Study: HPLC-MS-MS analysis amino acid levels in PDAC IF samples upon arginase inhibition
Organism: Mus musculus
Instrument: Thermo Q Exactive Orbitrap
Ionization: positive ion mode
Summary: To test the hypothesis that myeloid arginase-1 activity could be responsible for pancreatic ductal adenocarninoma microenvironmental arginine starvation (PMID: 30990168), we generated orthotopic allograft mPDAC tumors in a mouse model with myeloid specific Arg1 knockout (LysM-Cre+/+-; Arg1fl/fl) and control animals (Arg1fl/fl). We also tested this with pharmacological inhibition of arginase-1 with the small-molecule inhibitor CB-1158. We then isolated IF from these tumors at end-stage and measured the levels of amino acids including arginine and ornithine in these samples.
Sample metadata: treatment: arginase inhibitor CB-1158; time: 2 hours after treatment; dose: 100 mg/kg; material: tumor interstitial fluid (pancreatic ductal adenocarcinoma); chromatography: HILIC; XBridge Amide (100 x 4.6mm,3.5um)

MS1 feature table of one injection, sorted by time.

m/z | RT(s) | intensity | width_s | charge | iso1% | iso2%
426.7944 | 320 | 5.3e4 | 18 | - | - | -
309.8693 | 320 | 4.7e4 | 37 | - | - | -
164.9672 | 320 | 4.1e4 | 57 | - | - | -
328.2323 | 325 | 9.2e4 | 21 | - | - | -
84.0573 | 325 | 7.7e4 | 13 | - | - | -
438.3781 | 326 | 3.7e4 | 31 | - | - | -
399.7754 | 326 | 3.6e4 | 31 | - | - | -
100.0392 | 328 | 3.5e4 | 57 | - | - | -
314.7982 | 329 | 5.7e4 | 28 | - | - | -
123.0596 | 329 | 3.6e4 | 25 | - | - | -
122.0712 | 329 | 3.3e4 | 60 | - | - | -
123.0505 | 331 | 4.4e4 | 19 | - | - | -
80.9478 | 332 | 1.6e5 | 9 | - | - | -
98.9187 | 332 | 1.5e5 | 9 | - | - | -
213.8470 | 332 | 1.4e5 | 10 | - | - | -
197.8730 | 332 | 1.3e5 | 12 | - | - | -
372.2584 | 332 | 1.2e5 | 13 | 1 | 18 | -
393.1877 | 332 | 1.0e5 | 12 | - | - | -
245.1147 | 332 | 8.0e4 | 29 | - | - | -
116.8907 | 332 | 7.7e4 | 6 | - | - | -
271.8056 | 332 | 7.6e4 | 9 | - | - | -
215.8445 | 332 | 7.5e4 | 10 | - | - | -
172.8513 | 332 | 6.3e4 | 9 | - | - | -
188.8253 | 332 | 6.2e4 | 6 | - | - | -
289.7766 | 332 | 6.1e4 | 6 | - | - | -
181.8994 | 332 | 5.8e4 | 57 | - | - | -
198.0102 | 332 | 5.3e4 | 9 | - | - | -
82.9449 | 332 | 5.1e4 | 7 | - | - | -
121.9743 | 332 | 4.1e4 | 7 | - | - | -
255.8316 | 332 | 4.0e4 | 6 | - | - | -
126.0773 | 332 | 3.4e4 | 27 | - | - | -
125.0820 | 332 | 3.4e4 | 45 | - | - | -
123.0915 | 332 | 3.2e4 | 50 | - | - | -
229.1408 | 332 | 3.2e4 | 50 | - | - | -
114.8928 | 333 | 6.5e5 | 7 | - | - | -
96.9217 | 333 | 5.8e5 | 9 | - | - | -
372.3465 | 333 | 2.7e5 | 14 | - | - | -
265.1310 | 333 | 2.3e5 | 44 | - | - | -
374.3621 | 333 | 2.2e5 | 7 | 1 | 22 | -
207.1237 | 333 | 1.3e5 | 10 | - | - | -
437.2142 | 333 | 9.9e4 | 9 | - | - | -
170.8541 | 333 | 9.8e4 | 6 | - | - | -
186.8282 | 333 | 9.2e4 | 6 | - | - | -
99.0552 | 333 | 5.8e4 | 74 | - | - | -
172.0968 | 333 | 5.8e4 | 22 | - | - | -
194.8548 | 333 | 5.1e4 | 7 | - | - | -
166.0974 | 333 | 4.9e4 | 28 | - | - | -
266.1514 | 333 | 4.8e4 | 10 | - | - | -
127.1229 | 333 | 4.1e4 | 66 | - | - | -
230.1396 | 333 | 3.7e4 | 12 | - | - | -
330.3362 | 335 | 3.1e5 | 9 | - | - | -
416.2846 | 335 | 1.5e5 | 9 | - | - | -
356.3516 | 335 | 1.3e5 | 7 | - | - | -
458.3130 | 335 | 3.4e4 | 12 | - | - | -
480.3263 | 335 | 3.3e4 | 7 | - | - | -
460.3105 | 336 | 2.4e5 | 7 | - | - | -
481.2396 | 336 | 1.3e5 | 7 | - | - | -
429.2919 | 336 | 8.4e4 | 6 | - | - | -
473.3185 | 336 | 7.5e4 | 7 | - | - | -
209.1382 | 336 | 4.9e4 | 9 | - | - | -
314.2168 | 338 | 3.9e5 | 7 | - | - | -
232.1904 | 338 | 3.8e5 | 7 | - | - | -
431.2394 | 338 | 3.7e5 | 6 | - | - | -
358.2428 | 338 | 3.5e5 | 7 | - | - | -
214.1798 | 338 | 3.3e5 | 7 | - | - | -
246.1519 | 338 | 3.1e5 | 6 | - | - | -
299.1612 | 338 | 3.0e5 | 6 | - | - | -
402.2690 | 338 | 2.9e5 | 7 | - | - | -
446.2944 | 338 | 2.5e5 | 7 | 1 | 21 | -
490.3210 | 338 | 2.1e5 | 7 | - | - | -
96.8021 | 338 | 2.0e5 | 6 | - | - | -
270.1909 | 338 | 1.6e5 | 7 | - | - | -
253.1643 | 338 | 1.3e5 | 7 | - | - | -
138.0912 | 338 | 1.1e5 | 14 | - | - | -
352.2470 | 338 | 1.0e5 | 7 | - | - | -
316.3204 | 338 | 8.5e4 | 7 | - | - | -
190.9232 | 338 | 7.9e4 | 9 | - | - | -
422.2834 | 338 | 7.7e4 | 9 | - | - | -
274.2739 | 338 | 5.6e4 | 11 | - | - | -
174.1487 | 339 | 7.2e5 | 9 | 1 | 9 | -
228.2682 | 339 | 5.2e5 | 6 | - | - | -
214.2526 | 339 | 4.9e5 | 7 | 1 | 15 | -
270.3152 | 339 | 3.9e5 | 6 | 1 | 19 | -
200.2370 | 339 | 3.6e5 | 7 | - | - | -
298.3463 | 339 | 3.5e5 | 6 | 1 | 26 | -
335.2209 | 339 | 3.4e5 | 7 | - | - | -
286.3100 | 339 | 3.4e5 | 7 | 1 | 18 | -
288.2893 | 339 | 3.1e5 | 9 | - | - | -
242.2839 | 339 | 3.1e5 | 6 | - | - | -
299.1485 | 339 | 2.9e5 | 7 | - | - | -
326.3774 | 339 | 2.7e5 | 6 | - | - | -
282.2787 | 339 | 2.6e5 | 9 | 1 | 19 | -
312.3618 | 339 | 2.6e5 | 7 | 1 | 18 | -
454.3886 | 339 | 2.5e5 | 7 | 1 | 35 | -
298.2736 | 339 | 1.9e5 | 7 | - | - | -
244.2632 | 339 | 1.9e5 | 7 | - | - | -
314.3412 | 339 | 1.9e5 | 7 | - | - | -
318.2785 | 339 | 1.9e5 | 7 | - | - | -
313.3207 | 339 | 1.8e5 | 6 | - | - | -
317.2106 | 339 | 1.8e5 | 7 | - | - | -
348.3252 | 339 | 1.7e5 | 6 | - | - | -
316.1749 | 339 | 1.7e5 | 6 | - | - | -
414.3563 | 339 | 1.7e5 | 7 | - | - | -
320.2943 | 339 | 1.7e5 | 7 | - | - | -
467.2241 | 339 | 1.5e5 | 9 | - | - | -
476.3720 | 339 | 1.4e5 | 7 | - | - | -
446.3241 | 339 | 1.4e5 | 7 | - | - | -
346.3099 | 339 | 1.3e5 | 6 | - | - | -
206.9818 | 339 | 1.3e5 | 9 | - | - | -
231.1231 | 339 | 1.3e5 | 7 | - | - | -
379.1727 | 339 | 1.3e5 | 9 | - | - | -
193.1564 | 339 | 1.3e5 | 9 | - | - | -
423.1978 | 339 | 1.2e5 | 10 | - | - | -
372.2741 | 339 | 1.2e5 | 7 | - | - | -
369.2853 | 339 | 1.2e5 | 7 | - | - | -
91.0534 | 339 | 1.0e5 | 4 | - | - | -
243.0988 | 339 | 8.5e4 | 7 | - | - | -
399.3574 | 339 | 8.1e4 | 6 | - | - | -
250.2010 | 339 | 7.2e4 | 9 | - | - | -
313.2369 | 339 | 5.7e4 | 6 | - | - | -
124.9996 | 339 | 5.6e4 | 11 | - | - | -
368.4243 | 339 | 5.6e4 | 6 | - | - | -
399.4107 | 339 | 5.2e4 | 7 | - | - | -
331.2472 | 339 | 5.0e4 | 6 | - | - | -
496.3840 | 339 | 4.9e4 | 6 | - | - | -
312.3253 | 339 | 4.1e4 | 6 | - | - | -
447.1512 | 341 | 6.3e5 | 10 | 1 | 22 | -
497.2349 | 341 | 6.1e5 | 7 | 1 | 16 | -
456.4038 | 341 | 4.0e5 | 7 | 1 | 30 | -
371.3262 | 341 | 3.7e5 | 6 | 1 | 22 | -
402.3585 | 341 | 3.4e5 | 7 | 1 | 28 | -
432.1909 | 341 | 3.0e5 | 8 | 1 | 33 | -
452.3726 | 341 | 2.9e5 | 7 | 1 | 35 | -
422.3252 | 341 | 2.8e5 | 7 | 1 | 32 | -
67.0417 | 341 | 2.7e5 | 92 | - | - | -
450.3583 | 341 | 2.3e5 | 7 | - | - | -
401.2610 | 341 | 2.2e5 | 7 | 2 | 39 | -
327.2006 | 341 | 1.7e5 | 8 | - | - | -
191.0078 | 341 | 1.6e5 | 8 | - | - | -
379.2479 | 341 | 1.6e5 | 7 | - | - | -
218.1898 | 341 | 1.6e5 | 6 | - | - | -
241.1909 | 341 | 1.6e5 | 7 | - | - | -
430.3905 | 341 | 1.5e5 | 4 | - | - | -
285.2896 | 341 | 1.5e5 | 6 | - | - | -
386.3257 | 341 | 1.3e5 | 8 | - | - | -
431.1769 | 341 | 1.2e5 | 8 | - | - | -
193.1562 | 341 | 1.1e5 | 13 | - | - | -
217.0565 | 341 | 9.2e4 | 7 | - | - | -
391.1877 | 341 | 8.5e4 | 13 | - | - | -
373.3499 | 341 | 7.9e4 | 12 | - | - | -
268.2034 | 341 | 7.2e4 | 7 | - | - | -
484.4354 | 341 | 6.9e4 | 6 | - | - | -
474.3559 | 341 | 6.7e4 | 6 | - | - | -
362.7586 | 341 | 6.3e4 | 6 | - | - | -
469.1949 | 341 | 5.9e4 | 6 | - | - | -
133.0858 | 341 | 5.8e4 | 14 | - | - | -
270.1461 | 341 | 5.1e4 | 7 | - | - | -
334.3098 | 341 | 4.9e4 | 6 | - | - | -
337.1040 | 341 | 4.5e4 | 13 | - | - | -
146.0599 | 341 | 4.2e4 | 19 | - | - | -
316.2839 | 341 | 3.7e4 | 17 | - | - | -
305.1565 | 342 | 6.9e5 | 7 | 1 | 13 | -
212.1490 | 342 | 3.6e5 | 8 | - | - | -
467.2483 | 342 | 3.1e5 | 8 | 1 | 17 | -
349.1825 | 342 | 2.8e5 | 7 | - | - | -
423.2741 | 342 | 2.1e5 | 8 | 2 | 35 | -
393.2087 | 342 | 1.3e5 | 7 | - | - | -
178.0893 | 342 | 9.9e4 | 5 | - | - | -
437.2346 | 342 | 7.3e4 | 5 | - | - | -
290.1271 | 342 | 6.8e4 | 10 | - | - | -
297.2018 | 342 | 6.0e4 | 6 | - | - | -
320.2066 | 342 | 4.6e4 | 14 | - | - | -
186.2215 | 342 | 4.3e4 | 8 | - | - | -
396.3100 | 343 | 6.8e5 | 7 | 1 | 23 | -
261.1306 | 343 | 5.8e5 | 7 | 1 | 9 | -
217.1044 | 343 | 5.4e5 | 7 | - | - | -
185.1647 | 343 | 1.9e5 | 7 | - | - | -
489.3136 | 343 | 1.8e5 | 8 | - | - | -
467.2999 | 343 | 1.7e5 | 10 | 2 | 47 | -
445.2866 | 343 | 1.4e5 | 7 | 2 | 51 | -
288.2530 | 343 | 1.3e5 | 7 | - | - | -
494.3599 | 343 | 1.3e5 | 7 | - | - | -
188.0667 | 343 | 5.3e4 | 9 | - | - | -
89.0708 | 343 | 3.4e4 | 7 | - | - | -
394.2945 | 345 | 4.6e5 | 9 | 1 | 28 | -
164.0817 | 345 | 2.7e5 | 9 | - | - | -
440.3090 | 345 | 1.7e5 | 7 | - | - | -
209.1648 | 345 | 8.3e4 | 7 | - | - | -
228.1727 | 345 | 8.0e4 | 9 | - | - | -
143.0813 | 345 | 6.3e4 | 13 | - | - | -
228.2319 | 345 | 6.1e4 | 142 | - | - | -
157.0970 | 345 | 5.4e4 | 38 | - | - | -
470.1469 | 345 | 5.2e4 | 9 | - | - | -
318.2994 | 346 | 1.1e5 | 16 | - | - | -
119.0602 | 346 | 8.6e4 | 10 | - | - | -
80.0494 | 346 | 8.6e4 | 22 | - | - | -
123.6928 | 346 | 7.0e4 | 10 | - | - | -
492.3440 | 346 | 5.9e4 | 6 | - | - | -
175.1076 | 346 | 4.7e4 | 9 | - | - | -
151.0963 | 348 | 7.6e5 | 12 | 1 | 5 | -
